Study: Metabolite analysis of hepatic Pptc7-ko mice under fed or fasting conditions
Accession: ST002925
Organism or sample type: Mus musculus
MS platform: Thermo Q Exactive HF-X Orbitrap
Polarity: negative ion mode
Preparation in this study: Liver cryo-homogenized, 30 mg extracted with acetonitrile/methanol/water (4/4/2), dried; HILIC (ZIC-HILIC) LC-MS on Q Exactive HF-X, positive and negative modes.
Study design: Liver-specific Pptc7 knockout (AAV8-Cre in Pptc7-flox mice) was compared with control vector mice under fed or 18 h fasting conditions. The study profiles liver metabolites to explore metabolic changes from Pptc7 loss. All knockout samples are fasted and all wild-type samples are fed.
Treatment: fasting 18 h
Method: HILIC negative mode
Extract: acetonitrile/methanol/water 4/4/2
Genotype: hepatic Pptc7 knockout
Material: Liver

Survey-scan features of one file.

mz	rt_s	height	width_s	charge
232.8604	1336	8.9e5	4	-
277.9273	1337	5.1e5	23	-
232.6943	1337	2.7e6	19	-
154.8759	1337	1.6e6	20	-
310.5472	1337	1.6e6	19	-
101.0598	1337	1.5e6	42	-
292.5671	1337	1.2e6	19	-
311.2521	1337	9.4e5	23	-
429.1977	1337	7.7e5	26	-
171.1383	1337	5.8e5	45	-
379.2521	1338	1.7e6	41	1
227.2014	1338	8.9e5	45	-
88.0394	1338	7.8e5	60	-
293.2116	1338	7.4e5	23	-
486.8018	1338	5.4e5	30	-
84.9501	1338	3.5e6	23	-
199.1698	1338	1.4e6	58	1
91.0291	1338	1.1e6	7	-
116.9334	1338	8.4e5	16	-
158.9109	1338	7.0e5	77	-
76.9689	1339	8.1e5	3	-
143.1068	1339	5.2e5	49	-
166.0171	1340	8.1e5	47	-
281.2484	1340	1.6e6	55	-
374.8397	1340	8.7e5	56	-
232.9896	1341	7.7e5	5	-
85.0033	1341	1.5e6	11	-
137.9855	1341	1.2e6	46	-
87.0077	1341	9.5e5	43	-
83.0240	1341	5.4e5	55	-
233.1516	1342	1.6e6	19	-
155.1242	1342	9.1e5	17	-
284.2675	1342	3.1e6	52	-
485.2825	1343	8.5e5	56	-
232.8626	1344	5.7e5	9	-
76.9689	1345	6.4e5	13	-
171.1019	1345	5.7e5	71	-
93.0084	1346	1.6e6	17	-
253.2172	1346	5.7e5	45	-
91.0291	1346	9.7e5	10	-
73.0284	1347	3.2e6	8	-
332.8838	1349	2.3e6	57	-
248.9730	1349	1.8e6	53	-
129.0548	1349	5.3e5	57	-
116.0244	1352	1.6e6	14	-
134.0462	1353	1.6e6	13	-
233.1524	1353	6.0e5	5	-
124.0006	1354	3.4e6	50	-
93.0084	1354	1.3e6	4	-
232.8569	1354	5.4e5	11	-
135.9701	1355	2.4e6	22	-
337.2359	1355	1.3e6	44	-
76.9690	1357	5.5e5	24	-
294.8951	1360	7.9e5	6	-
162.9816	1362	1.5e6	68	-
116.0244	1362	1.5e6	5	-
374.9483	1362	6.0e5	47	-
375.8938	1363	1.5e6	57	-
450.8343	1363	7.5e5	56	-
116.9275	1364	4.3e6	43	-
84.9501	1366	3.1e6	21	-
85.0033	1366	1.4e6	21	-
73.0284	1367	2.7e6	13	-
114.9353	1367	2.6e6	50	-
135.9701	1367	2.2e6	16	-
93.0084	1367	1.4e6	24	-
111.0190	1367	5.8e5	131	-
116.0244	1367	1.5e6	6	-
116.9335	1367	1.2e6	39	-
115.0391	1367	5.2e5	24	-
365.2670	1369	8.7e5	42	-
91.0291	1370	1.0e6	14	-
217.0025	1371	5.5e5	15	-
223.0196	1371	3.2e6	35	1
305.0229	1371	2.4e6	19	-
314.8732	1371	2.2e6	57	-
134.0462	1371	1.5e6	3	-
456.8431	1371	1.0e6	19	1
232.6943	1371	8.0e5	16	-
418.9130	1371	6.0e5	13	-
336.9095	1372	1.9e6	24	-
516.8099	1372	1.3e6	36	1
534.8205	1372	1.0e6	32	-
396.8762	1372	9.1e5	19	1
148.9693	1372	8.7e5	44	-
654.8081	1372	6.5e5	33	-
330.9017	1372	6.3e5	34	-
336.9636	1372	5.7e5	14	-
387.0260	1372	6.0e5	14	-
116.9715	1373	6.6e5	39	-
116.0244	1373	1.8e6	8	-
147.9621	1373	6.1e5	38	-
392.9051	1374	2.6e6	57	-
474.8536	1374	2.1e6	28	1
414.8869	1374	2.1e6	28	1
396.9306	1374	1.6e6	19	1
376.8904	1374	1.1e6	56	-
316.9237	1374	1.1e6	42	1
594.7872	1374	1.1e6	39	-
317.9020	1374	5.5e5	16	-
154.8760	1375	6.6e5	14	-
140.9077	1375	8.2e5	13	-
141.1229	1375	5.3e5	13	-
231.9431	1377	6.2e5	28	-
254.9608	1377	3.3e6	35	-
254.9063	1378	1.3e6	50	-
162.9390	1378	1.2e6	51	-
68.0131	1378	8.5e5	85	-
276.9426	1378	6.7e5	14	-
209.9485	1378	5.3e5	12	-
85.0033	1379	1.5e6	5	-
244.8968	1379	1.2e6	12	-
91.0291	1379	1.1e6	5	-
146.9075	1379	6.6e5	14	-
102.0186	1379	6.3e5	36	-
